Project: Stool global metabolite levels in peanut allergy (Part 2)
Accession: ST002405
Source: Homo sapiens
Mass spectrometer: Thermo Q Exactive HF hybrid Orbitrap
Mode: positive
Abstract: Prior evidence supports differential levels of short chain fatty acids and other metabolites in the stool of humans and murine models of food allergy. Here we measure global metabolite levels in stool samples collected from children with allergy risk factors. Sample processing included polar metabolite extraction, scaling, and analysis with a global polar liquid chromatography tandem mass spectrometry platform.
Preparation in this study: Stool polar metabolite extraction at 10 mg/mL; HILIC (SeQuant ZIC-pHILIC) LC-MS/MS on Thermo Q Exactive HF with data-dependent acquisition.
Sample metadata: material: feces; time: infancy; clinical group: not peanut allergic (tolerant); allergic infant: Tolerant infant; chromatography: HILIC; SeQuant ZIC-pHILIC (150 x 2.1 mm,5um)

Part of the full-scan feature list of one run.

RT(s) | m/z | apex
340 | 253.119 | 1.0e5
341 | 227.103 | 2.7e5
341 | 152.034 | 1.5e5
342 | 269.160 | 3.9e5
342 | 128.082 | 2.5e5
342 | 435.288 | 1.8e5
342 | 114.075 | 1.1e5
342 | 197.092 | 1.1e5
342 | 209.103 | 1.0e5
342 | 190.144 | 1.0e5
344 | 218.139 | 4.6e5
344 | 267.165 | 2.7e5
344 | 279.136 | 1.8e5
344 | 221.095 | 1.6e5
344 | 236.092 | 1.5e5
344 | 259.130 | 1.2e5
344 | 127.051 | 9.7e4
347 | 169.061 | 5.1e5
347 | 269.162 | 4.4e5
347 | 116.093 | 4.0e5
347 | 210.113 | 2.7e5
347 | 267.167 | 2.6e5
347 | 144.102 | 2.0e5
347 | 239.138 | 1.8e5
347 | 435.283 | 1.7e5
347 | 177.124 | 1.3e5
347 | 152.035 | 1.2e5
347 | 187.075 | 1.2e5
347 | 222.080 | 1.2e5
347 | 226.129 | 1.2e5
348 | 150.078 | 5.6e5
348 | 116.048 | 4.8e5
348 | 114.055 | 4.7e5
348 | 175.061 | 4.5e5
348 | 216.087 | 3.0e5
348 | 203.103 | 2.4e5
348 | 221.096 | 1.9e5
348 | 259.128 | 1.7e5
348 | 234.078 | 1.5e5
348 | 331.196 | 1.5e5
348 | 533.323 | 9.9e4
349 | 116.093 | 5.4e5
349 | 206.103 | 2.7e5
349 | 152.129 | 2.0e5
349 | 290.170 | 1.8e5
349 | 159.085 | 1.6e5
349 | 360.214 | 1.1e5
349 | 116.116 | 9.9e4
351 | 503.281 | 2.6e5
351 | 218.140 | 2.1e5
351 | 239.140 | 1.9e5
353 | 264.145 | 5.3e5
353 | 116.048 | 4.4e5
353 | 186.113 | 3.6e5
353 | 503.277 | 2.6e5
353 | 117.068 | 2.1e5
353 | 459.255 | 1.4e5
353 | 234.076 | 1.3e5
353 | 166.087 | 1.3e5
353 | 286.175 | 1.3e5
353 | 263.138 | 1.2e5
353 | 167.082 | 1.2e5
353 | 342.201 | 1.2e5
353 | 238.095 | 1.1e5
353 | 236.093 | 1.1e5
353 | 177.102 | 9.8e4
353 | 270.096 | 9.8e4
354 | 236.112 | 4.1e5
354 | 215.103 | 2.8e5
354 | 160.061 | 2.4e5
354 | 507.313 | 2.4e5
354 | 290.172 | 1.8e5
354 | 270.182 | 1.6e5
354 | 246.135 | 1.4e5
354 | 90.092 | 1.3e5
354 | 436.253 | 1.2e5
354 | 116.026 | 1.2e5
354 | 266.659 | 1.2e5
354 | 360.211 | 1.1e5
354 | 338.342 | 1.1e5
354 | 252.083 | 1.0e5
355 | 98.061 | 5.9e5
355 | 459.250 | 1.6e5
355 | 214.119 | 1.4e5
355 | 86.097 | 1.3e5
355 | 254.160 | 1.1e5
355 | 117.066 | 1.0e5
355 | 380.200 | 9.7e4
357 | 264.143 | 5.7e5
357 | 236.114 | 5.1e5
357 | 224.092 | 3.7e5
357 | 295.116 | 2.3e5
357 | 139.018 | 2.1e5
357 | 303.169 | 1.8e5
357 | 369.259 | 1.2e5
357 | 277.123 | 1.1e5
357 | 263.140 | 1.0e5
357 | 267.669 | 1.0e5
357 | 270.098 | 1.0e5
357 | 243.084 | 1.0e5
357 | 271.130 | 9.7e4
358 | 435.255 | 4.7e5
358 | 154.050 | 2.6e5
358 | 230.103 | 2.2e5
358 | 213.100 | 1.9e5
358 | 144.066 | 1.7e5
358 | 216.087 | 1.6e5
358 | 188.038 | 1.5e5
358 | 132.102 | 1.4e5
358 | 209.128 | 1.4e5
358 | 232.138 | 1.4e5
358 | 138.053 | 1.3e5
358 | 247.166 | 1.2e5
358 | 286.177 | 1.1e5
358 | 265.095 | 1.1e5
358 | 628.191 | 1.1e5
358 | 115.774 | 1.0e5
358 | 120.066 | 1.0e5
358 | 401.285 | 1.0e5
359 | 295.114 | 2.0e5
359 | 166.144 | 1.6e5
359 | 243.085 | 1.0e5
361 | 159.085 | 1.6e5
361 | 152.071 | 1.4e5
361 | 252.144 | 1.2e5
361 | 116.054 | 1.2e5
361 | 187.144 | 1.1e5
362 | 116.048 | 3.0e5
362 | 507.308 | 2.3e5
362 | 132.102 | 1.6e5
362 | 270.180 | 1.5e5
362 | 248.112 | 1.5e5
362 | 134.027 | 1.3e5
362 | 201.147 | 1.2e5
362 | 129.055 | 1.0e5
362 | 203.091 | 9.8e4
363 | 435.250 | 5.9e5
363 | 135.102 | 4.5e5
363 | 218.103 | 3.4e5
363 | 229.155 | 2.9e5
363 | 315.212 | 2.8e5
363 | 162.076 | 2.2e5
363 | 183.034 | 2.2e5
363 | 170.093 | 2.2e5
363 | 215.102 | 2.0e5
363 | 254.157 | 1.8e5
363 | 208.064 | 1.7e5
363 | 255.133 | 1.2e5
363 | 88.022 | 1.2e5
363 | 111.045 | 1.1e5
365 | 204.087 | 2.7e5
365 | 153.066 | 1.7e5
365 | 303.172 | 1.4e5
365 | 244.117 | 1.0e5
365 | 294.143 | 9.8e4
366 | 186.077 | 2.8e5
366 | 154.050 | 2.5e5
366 | 229.119 | 2.1e5
366 | 73.066 | 1.0e5
368 | 209.129 | 4.0e5
368 | 315.209 | 2.7e5
368 | 289.141 | 1.1e5
368 | 586.180 | 1.0e5
368 | 256.081 | 9.9e4
369 | 266.157 | 3.4e5
369 | 257.112 | 3.3e5
369 | 374.227 | 1.4e5
369 | 213.087 | 1.4e5
369 | 226.068 | 1.3e5
371 | 200.092 | 5.4e5
371 | 196.097 | 2.5e5
371 | 130.087 | 1.8e5
371 | 166.144 | 1.7e5
371 | 84.045 | 1.2e5
371 | 213.107 | 1.2e5
371 | 90.056 | 1.1e5
371 | 244.129 | 1.1e5
371 | 267.132 | 1.1e5
371 | 255.135 | 1.1e5
371 | 238.071 | 1.1e5
372 | 226.107 | 2.3e5
372 | 209.065 | 1.7e5
372 | 134.027 | 1.5e5
372 | 144.077 | 1.1e5
373 | 434.259 | 5.0e5
373 | 257.114 | 3.4e5
373 | 81.045 | 2.9e5
373 | 124.040 | 2.3e5
373 | 226.108 | 2.1e5
373 | 479.277 | 2.0e5
373 | 408.231 | 1.7e5
373 | 202.071 | 1.5e5
373 | 199.108 | 1.3e5
373 | 289.138 | 1.0e5
375 | 368.255 | 5.9e5
375 | 220.058 | 3.8e5
375 | 273.143 | 2.8e5
375 | 167.045 | 2.2e5
375 | 229.118 | 1.8e5
375 | 159.085 | 1.8e5
